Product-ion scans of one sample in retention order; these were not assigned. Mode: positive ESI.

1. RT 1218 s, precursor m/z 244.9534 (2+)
80.948 100
104.992 43
175.112 11
171.117 8
189.127 7
157.101 6
227.143 6
161.096 6
145.101 3
185.132 3
203.143 3

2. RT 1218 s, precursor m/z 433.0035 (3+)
104.992 100
186.995 59
149.023 24
128.954 8
268.999 4

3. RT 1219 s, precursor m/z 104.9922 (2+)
68.248 100
108.856 98
79.734 97
117.923 97
83.010 89
83.202 87
86.511 86
91.288 83
70.599 81
59.458 79
56.914 79
50.611 78
65.521 78
57.667 73
63.764 72
65.127 68
63.876 68

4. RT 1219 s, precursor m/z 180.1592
138.993 100
139.996 74
139.990 19
141.979 11
120.965 10
154.075 10
109.120 9
124.157 9
56.943 8

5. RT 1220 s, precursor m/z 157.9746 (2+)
116.972 100
152.969 37
134.959 10
131.995 9
93.956 7
57.935 7
170.980 5
175.985 5
75.945 4
98.961 3

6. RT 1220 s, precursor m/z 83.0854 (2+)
55.055 100
83.085 8
53.003 3

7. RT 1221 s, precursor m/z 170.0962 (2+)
170.096 100
111.092 38
92.049 7
93.057 5
70.065 5
68.050 3
59.061 2
112.076 2

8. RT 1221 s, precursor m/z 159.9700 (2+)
118.967 100
154.965 38
136.954 9
133.991 9
59.930 8
95.951 7
77.941 5
172.975 4
177.981 4
100.957 4

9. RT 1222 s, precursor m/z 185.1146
185.115 100
127.909 1
100.061 1
98.089 1

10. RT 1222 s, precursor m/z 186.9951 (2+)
104.992 100
88.022 11

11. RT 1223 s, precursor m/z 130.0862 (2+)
89.060 100
86.006 19
88.076 6

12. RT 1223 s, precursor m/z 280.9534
104.992 100
164.921 12
80.948 8

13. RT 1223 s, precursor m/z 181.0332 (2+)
140.991 100
181.033 23
116.972 5
62.982 4
122.980 3

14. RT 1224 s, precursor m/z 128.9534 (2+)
128.954 100
62.982 22
55.054 2
59.930 2
118.967 2
83.085 1
69.070 1
68.997 1

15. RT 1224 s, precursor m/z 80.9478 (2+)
80.948 100
79.054 72
53.039 8
91.622 5
72.342 4
54.176 4
54.768 3
58.708 3
83.726 3
57.791 3
56.356 3
76.495 3

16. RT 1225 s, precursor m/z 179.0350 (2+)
138.993 100
179.035 28
62.982 5
120.982 4

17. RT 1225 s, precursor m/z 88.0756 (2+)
88.076 100
70.065 24
72.998 3
60.045 3
56.050 1

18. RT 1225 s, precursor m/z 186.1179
186.118 100
120.994 5
77.968 4

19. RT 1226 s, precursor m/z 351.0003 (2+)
104.992 100
128.953 20
186.995 12

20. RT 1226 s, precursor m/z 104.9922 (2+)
104.992 100
80.446 46
93.536 44
62.101 43
114.803 42
68.366 42
70.403 40
60.676 35
61.069 35
56.707 34
66.956 34

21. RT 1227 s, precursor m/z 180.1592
138.993 100
139.996 70
139.990 15
122.861 7
97.898 6
50.950 6
50.066 5

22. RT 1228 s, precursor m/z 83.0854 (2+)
55.055 100
83.086 9
53.039 4

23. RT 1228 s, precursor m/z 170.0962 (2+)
170.096 100
111.092 48
93.057 7
92.049 6
70.065 6
68.050 3
59.061 3
112.076 2

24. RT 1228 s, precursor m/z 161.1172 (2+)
87.044 100
119.968 40
119.085 13
57.070 11
118.967 9
155.965 9
105.070 9
131.591 7
133.065 7
77.999 7
137.958 6
144.124 6
107.692 6
133.101 6
142.536 6
57.661 6
51.496 5
125.631 5
89.543 5
56.222 5
52.322 5
54.900 5
68.329 5
126.298 5
60.071 5
92.483 5
65.991 5

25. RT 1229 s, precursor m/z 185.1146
185.115 100
126.111 2
129.018 2
151.133 1
142.156 1
121.125 1
54.980 1
61.900 1

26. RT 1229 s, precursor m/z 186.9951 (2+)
104.992 100
88.022 31
83.085 8

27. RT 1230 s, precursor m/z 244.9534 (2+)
80.948 100
104.992 53
175.112 15
157.101 15
189.127 12
227.180 12
119.085 10
161.096 9
128.953 6
171.117 6
185.133 6
57.070 5
147.117 5
143.086 5
227.143 5
145.102 4
133.101 4
147.081 4
203.143 3
209.133 3
105.070 3

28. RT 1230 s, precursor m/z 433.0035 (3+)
104.992 100
186.995 73
149.023 46
128.954 11
268.998 3

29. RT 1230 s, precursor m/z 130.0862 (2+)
89.060 100
86.006 16

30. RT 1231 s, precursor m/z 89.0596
89.060 100
72.044 15
58.029 7

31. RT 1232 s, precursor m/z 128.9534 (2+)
128.953 100
62.982 23
69.070 2
55.054 2
59.930 1
83.086 1

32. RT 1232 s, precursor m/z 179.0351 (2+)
138.993 100
179.035 28
62.982 8
120.982 3

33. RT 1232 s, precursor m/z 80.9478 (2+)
80.948 100
79.054 63
53.039 16
54.034 5
52.900 4
76.562 4
71.884 4
91.622 4
77.138 4
62.317 3
62.329 3
71.671 3
75.648 3
56.577 3

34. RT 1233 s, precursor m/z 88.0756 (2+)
88.076 100
70.065 22
72.998 4
60.045 2
56.050 1

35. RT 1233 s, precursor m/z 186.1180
186.118 100
144.962 5
104.975 4
58.022 3
53.992 3

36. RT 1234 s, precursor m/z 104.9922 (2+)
104.992 100
87.044 100
58.115 78
114.391 77
56.794 76
70.431 73
78.621 72
63.542 70
102.380 67
50.884 64

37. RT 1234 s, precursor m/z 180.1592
139.996 100
138.993 90
120.965 21
117.058 17
114.946 16
160.971 16
125.110 15
126.986 15
125.102 14

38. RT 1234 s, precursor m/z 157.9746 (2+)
116.972 100
152.969 39
134.959 11
131.995 10
57.935 7
93.956 6
170.980 5
175.985 5
75.945 5
98.961 3

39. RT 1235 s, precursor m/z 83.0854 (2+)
55.055 100
83.086 9
53.039 4

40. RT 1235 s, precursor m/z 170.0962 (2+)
170.096 100
111.092 49
92.049 6
93.057 6
70.065 5
68.050 3
59.061 3

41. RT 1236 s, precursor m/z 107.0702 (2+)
89.060 100
63.044 3

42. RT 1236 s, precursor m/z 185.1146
185.115 100
121.101 1
163.893 1
126.111 1
68.997 1
93.070 1
57.070 1

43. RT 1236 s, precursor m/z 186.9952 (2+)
104.992 100
88.022 39
83.085 11

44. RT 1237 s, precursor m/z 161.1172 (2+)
87.044 100
119.968 38
119.971 28
118.967 14
133.065 13
119.086 9
133.101 9
105.070 9
142.128 8
57.070 8
86.682 7
110.162 6
77.176 6
94.237 6
71.295 6
75.950 6
70.892 6
62.044 5

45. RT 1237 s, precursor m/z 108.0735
90.063 100
68.913 9
52.938 9
60.919 8

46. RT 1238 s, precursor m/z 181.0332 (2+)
140.991 100
181.033 26
62.982 6
121.101 5
123.080 5
116.972 4

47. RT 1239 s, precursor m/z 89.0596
89.060 100
72.044 12
58.029 4
62.018 3
67.012 3

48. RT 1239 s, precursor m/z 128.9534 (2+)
128.954 100
62.982 25
55.054 1
83.085 1

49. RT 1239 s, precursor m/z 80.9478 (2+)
80.948 100
79.054 90
53.039 10
70.917 6
95.204 6
64.867 6
74.119 6
83.311 5
78.779 5
69.889 5
54.534 5
62.995 5

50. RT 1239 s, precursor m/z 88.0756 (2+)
88.076 100
70.065 23
72.998 4
60.045 3
56.050 1

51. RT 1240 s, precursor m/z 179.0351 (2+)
138.993 100
179.035 28
62.982 6
120.982 4

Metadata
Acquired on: Thermo Exactive Plus Orbitrap
Sample: method: HILIC, positive mode; run type: blank
Title: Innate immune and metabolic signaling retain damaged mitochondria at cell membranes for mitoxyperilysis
